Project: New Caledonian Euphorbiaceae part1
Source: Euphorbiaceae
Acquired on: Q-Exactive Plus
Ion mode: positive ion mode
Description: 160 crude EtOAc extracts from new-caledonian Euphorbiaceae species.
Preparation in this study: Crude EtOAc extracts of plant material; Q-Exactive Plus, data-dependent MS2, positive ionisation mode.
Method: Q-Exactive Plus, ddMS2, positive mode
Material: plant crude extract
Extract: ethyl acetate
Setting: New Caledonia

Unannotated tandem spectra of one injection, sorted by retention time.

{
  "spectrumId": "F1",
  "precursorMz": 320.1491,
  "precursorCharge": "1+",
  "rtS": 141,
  "peaks": [[217.073, 7], [248.091, 100], [249.095, 8], [262.107, 3], [269.104, 4], [270.111, 6], [287.114, 8], [302.138, 43], [303.142, 6], [320.149, 18]]
}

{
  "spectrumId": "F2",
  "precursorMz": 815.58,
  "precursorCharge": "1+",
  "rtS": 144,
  "peaks": [[64.045, 1], [64.048, 5], [74.993, 1], [559.980, 1], [815.580, 100]]
}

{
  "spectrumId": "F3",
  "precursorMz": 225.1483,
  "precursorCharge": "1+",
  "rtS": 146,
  "peaks": [[71.050, 18], [97.065, 19], [99.044, 100], [107.086, 38], [109.065, 19], [121.101, 18], [123.080, 15], [123.117, 24], [167.107, 12], [183.138, 32]]
}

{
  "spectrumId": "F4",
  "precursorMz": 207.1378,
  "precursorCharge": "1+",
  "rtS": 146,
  "peaks": [[107.086, 67], [121.101, 28], [123.081, 42], [147.117, 42], [149.096, 100], [151.075, 34], [165.127, 29], [184.969, 29], [189.127, 54], [207.138, 58]]
}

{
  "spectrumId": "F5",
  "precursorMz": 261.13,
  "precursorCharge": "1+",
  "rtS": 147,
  "peaks": [[176.071, 9], [188.070, 71], [189.074, 16], [200.070, 7], [200.107, 2], [224.107, 4], [242.117, 100], [243.121, 34], [244.123, 3], [261.131, 14]]
}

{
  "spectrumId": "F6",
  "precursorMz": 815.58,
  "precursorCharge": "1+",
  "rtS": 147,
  "peaks": [[63.987, 9], [176.154, 1], [354.989, 1], [549.268, 1], [730.731, 1], [802.309, 1], [815.580, 100]]
}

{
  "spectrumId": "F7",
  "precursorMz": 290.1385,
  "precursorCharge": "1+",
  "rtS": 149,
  "peaks": [[164.070, 5], [206.081, 16], [218.081, 100], [219.084, 9], [232.097, 3], [254.117, 2], [257.104, 3], [272.128, 67], [273.131, 9], [290.138, 34]]
}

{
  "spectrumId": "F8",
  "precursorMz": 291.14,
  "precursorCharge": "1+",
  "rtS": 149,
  "peaks": [[164.070, 9], [206.081, 16], [207.084, 4], [218.081, 100], [219.084, 27], [232.097, 3], [257.104, 3], [272.128, 60], [273.131, 25], [291.142, 12]]
}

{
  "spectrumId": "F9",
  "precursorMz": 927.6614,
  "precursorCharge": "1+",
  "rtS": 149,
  "peaks": [[927.661, 100]]
}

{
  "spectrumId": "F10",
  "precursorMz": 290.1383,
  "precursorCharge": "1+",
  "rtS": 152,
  "peaks": [[164.070, 8], [206.081, 17], [218.081, 100], [219.084, 9], [230.081, 3], [232.097, 3], [257.104, 3], [272.128, 63], [273.131, 8], [290.138, 33]]
}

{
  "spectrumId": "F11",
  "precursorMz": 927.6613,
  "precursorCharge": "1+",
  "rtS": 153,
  "peaks": [[65.781, 1], [927.661, 100]]
}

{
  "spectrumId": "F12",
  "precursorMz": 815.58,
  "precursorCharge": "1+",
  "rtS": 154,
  "peaks": [[63.884, 12], [63.888, 2], [156.167, 1], [815.580, 100]]
}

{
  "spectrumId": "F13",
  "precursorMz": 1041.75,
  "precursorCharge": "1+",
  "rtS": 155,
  "peaks": [[1040.745, 83], [1041.748, 100]]
}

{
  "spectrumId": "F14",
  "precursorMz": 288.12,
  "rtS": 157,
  "peaks": [[111.044, 10], [176.070, 13], [178.086, 18], [190.122, 13], [204.065, 82], [218.117, 48], [227.094, 21], [242.117, 100], [243.121, 11], [260.128, 32]]
}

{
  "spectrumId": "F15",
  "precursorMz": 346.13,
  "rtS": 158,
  "peaks": [[114.091, 27], [258.073, 17], [313.034, 100], [314.037, 100], [315.012, 15], [315.043, 14], [328.116, 14], [330.036, 91], [331.040, 91], [346.126, 50]]
}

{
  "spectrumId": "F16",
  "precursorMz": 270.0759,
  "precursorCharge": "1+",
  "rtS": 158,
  "peaks": [[212.070, 1], [255.052, 100], [256.055, 12], [270.075, 87]]
}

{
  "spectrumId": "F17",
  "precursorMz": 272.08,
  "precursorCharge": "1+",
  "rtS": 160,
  "peaks": [[213.074, 1], [214.050, 7], [242.045, 3], [255.052, 7], [256.056, 100], [257.058, 22], [258.061, 2], [272.081, 22]]
}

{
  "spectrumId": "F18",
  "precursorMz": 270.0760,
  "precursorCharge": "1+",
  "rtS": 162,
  "peaks": [[212.071, 1], [255.052, 100], [256.056, 10], [270.076, 88]]
}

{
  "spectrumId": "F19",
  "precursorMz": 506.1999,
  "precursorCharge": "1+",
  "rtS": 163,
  "peaks": [[114.091, 2], [232.097, 7], [286.143, 6], [304.154, 11], [326.135, 18], [327.139, 2], [344.146, 26], [345.149, 3], [491.176, 2], [506.199, 100]]
}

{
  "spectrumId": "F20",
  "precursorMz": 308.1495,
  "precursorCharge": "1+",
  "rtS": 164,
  "peaks": [[81.070, 6], [95.086, 4], [188.071, 3], [218.081, 100], [219.085, 7], [240.102, 8], [272.128, 45], [273.132, 5], [290.139, 43], [291.141, 5]]
}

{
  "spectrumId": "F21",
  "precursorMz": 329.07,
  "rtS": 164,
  "peaks": [[177.018, 10], [269.045, 6], [273.076, 11], [297.039, 100], [298.043, 12], [301.070, 66], [302.073, 10], [312.120, 7], [314.043, 7], [329.066, 19]]
}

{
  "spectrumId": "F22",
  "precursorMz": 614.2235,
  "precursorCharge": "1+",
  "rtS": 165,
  "peaks": [[63.941, 5], [63.945, 4], [95.050, 4], [163.039, 27], [195.029, 7], [196.032, 4], [218.081, 21], [272.128, 100], [273.131, 11], [290.138, 25]]
}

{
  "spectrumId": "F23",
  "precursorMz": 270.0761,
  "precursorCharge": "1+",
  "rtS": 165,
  "peaks": [[212.070, 1], [255.052, 100], [256.056, 11], [270.076, 84]]
}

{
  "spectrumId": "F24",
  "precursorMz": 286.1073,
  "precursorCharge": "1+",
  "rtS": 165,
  "peaks": [[225.078, 5], [242.080, 2], [253.073, 25], [254.077, 5], [256.060, 9], [257.064, 2], [270.076, 1], [271.083, 100], [272.086, 11], [286.107, 43]]
}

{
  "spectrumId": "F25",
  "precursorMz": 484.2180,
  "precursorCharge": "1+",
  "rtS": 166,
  "peaks": [[114.091, 15], [115.096, 1], [209.164, 1], [232.096, 68], [233.100, 6], [243.059, 1], [286.143, 40], [287.146, 5], [304.154, 100], [305.156, 14]]
}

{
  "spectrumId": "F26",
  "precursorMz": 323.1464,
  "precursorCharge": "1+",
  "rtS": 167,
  "peaks": [[61.915, 2], [81.070, 2], [93.070, 2], [109.101, 3], [114.092, 2], [206.087, 2], [232.098, 2], [323.146, 100]]
}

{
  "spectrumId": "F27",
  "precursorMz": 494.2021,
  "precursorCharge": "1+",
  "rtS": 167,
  "peaks": [[114.091, 6], [155.833, 1], [206.948, 2], [218.081, 36], [219.085, 2], [272.128, 100], [273.131, 13], [290.138, 19], [291.143, 2], [405.434, 1]]
}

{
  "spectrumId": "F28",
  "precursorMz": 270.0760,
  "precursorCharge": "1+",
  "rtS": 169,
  "peaks": [[67.054, 3], [81.070, 3], [93.070, 3], [95.085, 2], [107.085, 2], [159.080, 1], [255.052, 100], [256.055, 11], [270.075, 85]]
}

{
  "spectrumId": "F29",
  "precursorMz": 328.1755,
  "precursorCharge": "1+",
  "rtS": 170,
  "peaks": [[55.055, 6], [67.047, 5], [69.070, 100], [81.034, 4], [81.070, 11], [111.117, 40], [114.091, 19], [121.101, 6], [137.060, 7], [139.111, 7]]
}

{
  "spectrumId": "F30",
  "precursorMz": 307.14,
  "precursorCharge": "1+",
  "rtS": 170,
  "peaks": [[59.050, 17], [218.080, 13], [230.081, 100], [231.084, 26], [234.075, 13], [260.127, 15], [270.112, 28], [271.115, 10], [288.122, 88], [289.126, 30]]
}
